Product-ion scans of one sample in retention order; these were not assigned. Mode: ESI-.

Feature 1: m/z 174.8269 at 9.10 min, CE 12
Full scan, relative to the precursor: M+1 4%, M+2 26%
130.9431 | 100
128.9955 | 88
119.0176 | 59
133.0179 | 57
130.9684 | 56
117.0221 | 52
145.0374 | 43
158.9291 | 36
102.9845 | 30
121.0222 | 14

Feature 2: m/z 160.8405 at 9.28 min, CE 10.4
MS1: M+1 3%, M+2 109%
160.8404 | 100
116.9915 | 14
127.8538 | 5
117.0108 | 4

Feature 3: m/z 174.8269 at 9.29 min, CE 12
174.8293 | 100
130.9673 | 56
132.9678 | 24
118.9966 | 19
133.0202 | 18
135.0379 | 9
101.0039 | 8
102.9525 | 7
109.0129 | 7

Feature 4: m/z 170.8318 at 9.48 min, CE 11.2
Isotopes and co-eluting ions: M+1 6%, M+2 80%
170.8281 | 100
127.0516 | 25
134.8570 | 19
130.9592 | 18
154.9488 | 8

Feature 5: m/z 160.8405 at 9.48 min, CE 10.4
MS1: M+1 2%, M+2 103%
160.8410 | 100
116.9606 | 40
119.0156 | 23

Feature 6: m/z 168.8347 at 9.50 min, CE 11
125.0240 | 100
168.8338 | 63
125.0054 | 35
134.8388 | 10
126.0147 | 6
136.9149 | 4

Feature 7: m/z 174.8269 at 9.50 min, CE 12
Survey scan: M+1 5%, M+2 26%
174.8306 | 100
148.0147 | 48
119.0175 | 30
121.0314 | 18
133.9930 | 15

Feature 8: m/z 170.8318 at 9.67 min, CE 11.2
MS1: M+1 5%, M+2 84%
150.9896 | 100

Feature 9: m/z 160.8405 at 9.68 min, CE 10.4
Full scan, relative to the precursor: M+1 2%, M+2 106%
160.8409 | 100
120.9126 | 29
119.0004 | 29

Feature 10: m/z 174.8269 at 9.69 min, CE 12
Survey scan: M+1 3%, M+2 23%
174.8288 | 100
119.0173 | 40
141.0200 | 32
105.0014 | 31
134.9783 | 26
138.9391 | 19
130.9528 | 19
120.0201 | 15
123.9276 | 5

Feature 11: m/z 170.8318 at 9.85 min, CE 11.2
170.8324 | 100
118.0235 | 12
111.1316 | 9
125.0270 | 7

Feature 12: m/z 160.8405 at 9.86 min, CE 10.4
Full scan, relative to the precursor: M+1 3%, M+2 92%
160.8417 | 100
119.0332 | 18
118.0338 | 5

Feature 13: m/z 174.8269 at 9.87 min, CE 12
174.8231 | 100
104.9755 | 30
131.9653 | 24
159.9852 | 23
103.0223 | 15
141.0171 | 13
130.9676 | 12
160.0159 | 10

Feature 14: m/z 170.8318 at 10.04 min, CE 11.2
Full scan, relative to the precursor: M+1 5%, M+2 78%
170.8284 | 100
111.0711 | 13

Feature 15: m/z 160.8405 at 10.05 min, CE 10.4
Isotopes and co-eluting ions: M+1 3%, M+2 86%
160.8417 | 100
118.9940 | 65
134.0172 | 14
119.0171 | 12

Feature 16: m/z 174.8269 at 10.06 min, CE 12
130.9650 | 100
174.8277 | 82
161.0137 | 71
102.9839 | 35
157.9262 | 32
128.9310 | 30
149.0108 | 28
162.0351 | 24
117.0334 | 23
159.0137 | 22

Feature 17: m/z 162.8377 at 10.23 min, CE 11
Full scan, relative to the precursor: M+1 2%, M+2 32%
162.8396 | 100
120.0114 | 15
119.0118 | 6

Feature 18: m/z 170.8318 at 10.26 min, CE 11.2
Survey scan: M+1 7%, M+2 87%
170.8309 | 100
134.8629 | 14

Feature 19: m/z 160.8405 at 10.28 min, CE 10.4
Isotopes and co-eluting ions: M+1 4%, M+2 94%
118.9893 | 100
118.0296 | 62
132.0133 | 40

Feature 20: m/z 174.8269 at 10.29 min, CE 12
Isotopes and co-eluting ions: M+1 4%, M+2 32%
174.8273 | 100
102.9660 | 26
120.0219 | 21
149.0216 | 16
119.0167 | 11
148.9939 | 10
130.9632 | 4

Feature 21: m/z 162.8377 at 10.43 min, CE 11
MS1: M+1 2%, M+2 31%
162.8383 | 100
119.0308 | 41
122.0355 | 37
120.9149 | 29

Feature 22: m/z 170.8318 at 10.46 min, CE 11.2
170.8281 | 100
154.9499 | 14

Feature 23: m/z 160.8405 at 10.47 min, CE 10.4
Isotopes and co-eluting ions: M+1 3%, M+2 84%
160.8435 | 100
118.0270 | 22

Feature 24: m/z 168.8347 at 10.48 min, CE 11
168.8362 | 100
125.0207 | 52
127.0285 | 15
136.9379 | 10
124.0085 | 8
134.8651 | 8
107.0036 | 8
132.8689 | 7
126.0296 | 4

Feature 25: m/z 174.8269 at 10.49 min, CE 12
174.8280 | 100
130.9664 | 39
120.0041 | 36
119.0158 | 27
141.8477 | 19
134.0375 | 16
148.0132 | 6
121.0155 | 5
138.8572 | 5

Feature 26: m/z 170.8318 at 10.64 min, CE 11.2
170.8312 | 100
102.0091 | 24
146.0040 | 12
102.0319 | 7

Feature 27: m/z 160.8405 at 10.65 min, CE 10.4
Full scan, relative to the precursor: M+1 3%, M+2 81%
160.8416 | 100
118.9931 | 17
118.0265 | 12

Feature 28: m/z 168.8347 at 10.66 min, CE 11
125.0257 | 100
168.8354 | 52
126.0263 | 36
134.8516 | 26
124.9980 | 26
132.8500 | 24
126.0102 | 20
132.8696 | 17
108.0118 | 13
107.0024 | 12

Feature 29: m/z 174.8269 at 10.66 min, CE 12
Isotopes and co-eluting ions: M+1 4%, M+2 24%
128.0275 | 100
116.9995 | 97
121.0294 | 96
130.9648 | 90
161.0086 | 77
133.0311 | 76
149.0131 | 67
134.0364 | 67
159.8882 | 47
158.9473 | 44
132.0373 | 27
109.0172 | 14

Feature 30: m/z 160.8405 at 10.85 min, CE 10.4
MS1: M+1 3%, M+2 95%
160.8400 | 100
118.0284 | 67
133.0285 | 58
119.0084 | 42
119.9710 | 19

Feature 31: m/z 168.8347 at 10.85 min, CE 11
168.8349 | 100
125.0153 | 72
126.0118 | 29
123.9896 | 22
132.8581 | 20
134.8652 | 19
124.0129 | 18
134.8452 | 18
134.8815 | 12
142.0077 | 11
106.9925 | 4

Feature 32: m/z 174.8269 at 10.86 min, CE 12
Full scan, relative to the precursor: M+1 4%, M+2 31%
130.9616 | 100
149.0028 | 97
121.0186 | 83
119.0182 | 73
102.9728 | 73
149.0204 | 70
130.9911 | 47
132.9873 | 28
158.9078 | 24

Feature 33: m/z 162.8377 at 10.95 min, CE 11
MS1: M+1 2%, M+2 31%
162.8387 | 100
107.0400 | 19
120.9303 | 13
145.8639 | 4

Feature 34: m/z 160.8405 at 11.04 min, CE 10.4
118.0282 | 100
160.8418 | 89
115.0007 | 44
120.0359 | 41
118.9939 | 39
132.9833 | 16
119.0308 | 10

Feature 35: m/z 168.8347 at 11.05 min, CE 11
125.0227 | 100
134.8612 | 41
168.8328 | 38
124.0167 | 14
104.9937 | 7
126.0257 | 6

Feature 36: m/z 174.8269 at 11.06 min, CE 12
174.8262 | 100
144.0129 | 48
149.0268 | 37
116.9995 | 31
127.9565 | 28
131.0150 | 22
100.9863 | 21
122.0278 | 15
119.0009 | 13
108.9913 | 8

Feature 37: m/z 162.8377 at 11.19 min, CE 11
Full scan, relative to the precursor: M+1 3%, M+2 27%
162.8387 | 100
120.0359 | 12

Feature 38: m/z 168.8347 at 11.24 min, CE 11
125.0217 | 100
168.8343 | 94
134.8649 | 32
144.0478 | 25
124.0051 | 11
146.0574 | 10
132.8669 | 9

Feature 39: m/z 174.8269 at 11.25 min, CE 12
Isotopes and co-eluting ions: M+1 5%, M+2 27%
174.8274 | 100
130.9592 | 36
131.0150 | 32
118.9985 | 20
138.8570 | 17
134.9960 | 17
106.8968 | 16
158.9228 | 15
108.9913 | 13
145.0150 | 12
100.9864 | 11
147.9799 | 6
132.9971 | 4

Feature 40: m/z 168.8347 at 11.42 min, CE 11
125.0255 | 100
168.8378 | 87
125.0045 | 55
134.8664 | 43
144.0329 | 18
106.9937 | 18
124.0167 | 15
104.9755 | 13
126.0277 | 8
136.8619 | 8
132.8669 | 7
107.0117 | 6
127.0729 | 4
136.8782 | 3

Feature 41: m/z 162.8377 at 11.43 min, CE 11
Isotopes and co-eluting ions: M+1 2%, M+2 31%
162.8386 | 100
119.0118 | 13

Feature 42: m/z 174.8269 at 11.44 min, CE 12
115.0231 | 100
157.0137 | 93
138.8593 | 74
159.8760 | 68
120.0092 | 68
101.0085 | 65
174.8263 | 54
143.0168 | 46
119.0046 | 29
130.9581 | 21
130.9409 | 16

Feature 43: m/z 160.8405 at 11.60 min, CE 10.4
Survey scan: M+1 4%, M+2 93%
160.8410 | 100
119.0042 | 20
116.9764 | 14
118.0301 | 12
118.9890 | 10

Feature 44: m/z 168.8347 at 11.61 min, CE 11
125.0217 | 100
168.8343 | 89
123.9950 | 44
124.9954 | 39
134.8626 | 37
136.8416 | 31
124.0169 | 23
126.0178 | 19
125.0459 | 17
143.0029 | 16
134.8379 | 15
131.0789 | 11
126.1547 | 10
136.8660 | 4
132.8649 | 2

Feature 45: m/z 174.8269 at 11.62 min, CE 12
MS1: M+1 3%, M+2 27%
174.8261 | 100
147.9968 | 20
120.0171 | 13
133.0395 | 6

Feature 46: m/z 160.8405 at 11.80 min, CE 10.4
160.8394 | 100
118.0306 | 45
119.0037 | 17
117.0108 | 7
114.8887 | 6

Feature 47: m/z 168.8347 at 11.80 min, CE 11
125.0229 | 100
134.8652 | 52
168.8386 | 47
136.8619 | 17
124.0132 | 14
107.0153 | 14
134.8366 | 11
132.8509 | 5
125.1652 | 4
126.1078 | 2
125.0893 | 2

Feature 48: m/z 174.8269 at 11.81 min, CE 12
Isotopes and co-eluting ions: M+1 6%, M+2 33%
174.8267 | 100
105.0366 | 43
132.9957 | 29
100.9922 | 25
141.8683 | 25
121.0298 | 18
119.0147 | 17
134.0064 | 9
112.9980 | 8
147.9900 | 8
160.0114 | 6
116.9815 | 6
138.8276 | 4

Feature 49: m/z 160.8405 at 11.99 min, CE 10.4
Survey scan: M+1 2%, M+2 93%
160.8378 | 100
118.0173 | 79
118.0332 | 52
120.9932 | 29
118.9852 | 11

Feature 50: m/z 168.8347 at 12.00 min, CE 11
125.0232 | 100
125.0086 | 77
126.0185 | 37
124.0141 | 30
134.8549 | 28
123.9938 | 26
108.0110 | 21
168.8333 | 18
128.9982 | 7
136.9314 | 4
131.0350 | 4
136.8674 | 2

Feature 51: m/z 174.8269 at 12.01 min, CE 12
174.8264 | 100
119.0068 | 52
121.0183 | 45
101.0590 | 38
157.0086 | 36
149.0151 | 35
104.0109 | 24
159.8901 | 23
133.0310 | 14

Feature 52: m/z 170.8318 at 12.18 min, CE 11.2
170.8339 | 100
134.8651 | 41
101.0059 | 34
154.9508 | 33
134.8384 | 31
136.8619 | 28
124.0179 | 24
118.0265 | 21
104.9934 | 16
144.0263 | 8

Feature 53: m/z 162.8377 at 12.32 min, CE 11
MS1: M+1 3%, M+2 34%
162.8353 | 100
119.0159 | 26
132.8669 | 21

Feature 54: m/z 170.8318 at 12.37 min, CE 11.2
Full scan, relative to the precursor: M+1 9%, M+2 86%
170.8313 | 100
136.8625 | 51
134.8676 | 38
127.0244 | 16

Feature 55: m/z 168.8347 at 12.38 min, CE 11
125.0246 | 100
134.8614 | 63
134.8484 | 53
124.9971 | 41
168.8367 | 35
132.8393 | 23
139.0048 | 20
124.9803 | 15
107.0163 | 14
126.0278 | 14
132.8686 | 12
123.0067 | 11
134.8893 | 3

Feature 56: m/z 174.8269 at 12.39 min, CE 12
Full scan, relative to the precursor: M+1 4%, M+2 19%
174.8274 | 100
120.0170 | 52
156.9922 | 52
117.9996 | 41
134.9990 | 33
119.0196 | 27
100.9863 | 22
119.0042 | 17
138.8570 | 13
141.8632 | 9
144.0187 | 5

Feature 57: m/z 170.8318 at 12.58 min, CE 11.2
170.8321 | 100
113.0227 | 31
134.8621 | 27
134.8448 | 9

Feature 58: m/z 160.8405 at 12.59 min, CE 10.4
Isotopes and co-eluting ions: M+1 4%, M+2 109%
160.8408 | 100
118.0301 | 42
119.0049 | 23
102.9983 | 21

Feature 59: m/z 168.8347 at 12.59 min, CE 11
125.0225 | 100
125.0008 | 65
134.8638 | 60
132.8635 | 44
126.0271 | 39
168.8313 | 38
132.8491 | 31
104.9756 | 26
124.0143 | 20
134.8449 | 17
123.9896 | 16
107.0225 | 11
124.9385 | 7
123.0025 | 6

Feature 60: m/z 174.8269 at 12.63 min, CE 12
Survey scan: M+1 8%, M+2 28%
174.8295 | 100
119.0170 | 46
103.0218 | 41
157.8867 | 32
119.0005 | 30
121.0070 | 28
145.0296 | 26
146.9565 | 26
140.9764 | 21
151.0539 | 19
133.0315 | 19
131.0549 | 13
156.9868 | 9

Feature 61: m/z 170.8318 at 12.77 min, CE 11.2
170.8306 | 100
128.0456 | 30
134.8410 | 21
136.8538 | 15
137.1268 | 3
128.0736 | 3

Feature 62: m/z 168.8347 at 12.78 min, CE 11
125.0245 | 100
134.8645 | 53
132.8680 | 53
168.8327 | 45
134.8506 | 18
123.9900 | 13
136.8619 | 12
136.8522 | 10
127.0244 | 10

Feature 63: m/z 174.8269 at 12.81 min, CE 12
174.8270 | 100
101.0072 | 53
129.0180 | 50
158.8906 | 29
119.0195 | 28
143.0184 | 21
118.9890 | 17
130.9670 | 16
133.0299 | 14
102.9738 | 13
103.0897 | 7

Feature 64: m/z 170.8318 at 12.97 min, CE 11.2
170.8293 | 100
136.8669 | 34
138.8324 | 23

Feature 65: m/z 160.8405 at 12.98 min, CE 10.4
160.8418 | 100
120.9149 | 26
143.8535 | 23
118.0259 | 20
135.0353 | 16

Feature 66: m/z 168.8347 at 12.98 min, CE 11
125.0218 | 100
134.8640 | 47
168.8353 | 45
125.0038 | 28
132.8703 | 28
127.0286 | 20
124.0138 | 18
126.0257 | 15
136.8456 | 15
120.9924 | 11
123.9856 | 10
126.1690 | 3
107.0109 | 3

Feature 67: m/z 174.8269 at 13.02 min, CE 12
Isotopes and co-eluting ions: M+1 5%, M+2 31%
133.0042 | 100
101.0064 | 93
119.0160 | 80
147.9925 | 77
120.0140 | 73
159.0088 | 60
138.9146 | 49
121.0069 | 42
147.9204 | 34

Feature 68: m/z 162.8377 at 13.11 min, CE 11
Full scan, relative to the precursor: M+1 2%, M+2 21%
162.8383 | 100
118.0300 | 23
119.0264 | 17
106.0605 | 5
118.0602 | 2

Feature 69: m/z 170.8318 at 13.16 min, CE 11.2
170.8308 | 100
136.8305 | 37
136.8624 | 35
125.0156 | 24
134.8646 | 16

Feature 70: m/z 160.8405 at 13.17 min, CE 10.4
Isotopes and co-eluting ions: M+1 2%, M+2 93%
160.8416 | 100
119.0159 | 40
118.0259 | 26
117.0521 | 17
135.0066 | 16
118.9928 | 16
104.9791 | 8
119.0536 | 2

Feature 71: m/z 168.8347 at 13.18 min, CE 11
168.8343 | 100
134.8657 | 94
125.0202 | 86
124.0171 | 25
136.8380 | 22
124.0051 | 21
126.0051 | 19
132.8498 | 13
136.8622 | 4

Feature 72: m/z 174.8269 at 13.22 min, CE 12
129.0047 | 100
119.0153 | 61
160.8406 | 39
119.9977 | 29
138.8365 | 28
142.9448 | 26
115.0044 | 17
145.0317 | 16
119.0258 | 15
103.9861 | 15
132.0058 | 14
134.9918 | 9

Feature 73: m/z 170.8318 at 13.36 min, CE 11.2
170.8329 | 100
144.0459 | 26
134.8570 | 21
126.0257 | 6
118.0300 | 6

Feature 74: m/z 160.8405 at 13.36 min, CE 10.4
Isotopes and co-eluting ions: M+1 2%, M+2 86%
118.0313 | 100
160.8411 | 79
144.9933 | 60
125.8580 | 41
115.0007 | 32
121.0381 | 29
142.8948 | 23
143.0362 | 14

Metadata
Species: Homo sapiens
Instrument: Agilent 6550 QTOF
Method: HILIC negative mode
Material: follicular fluid
This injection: sample source: Follicular fluid; fertility status: Control
Project: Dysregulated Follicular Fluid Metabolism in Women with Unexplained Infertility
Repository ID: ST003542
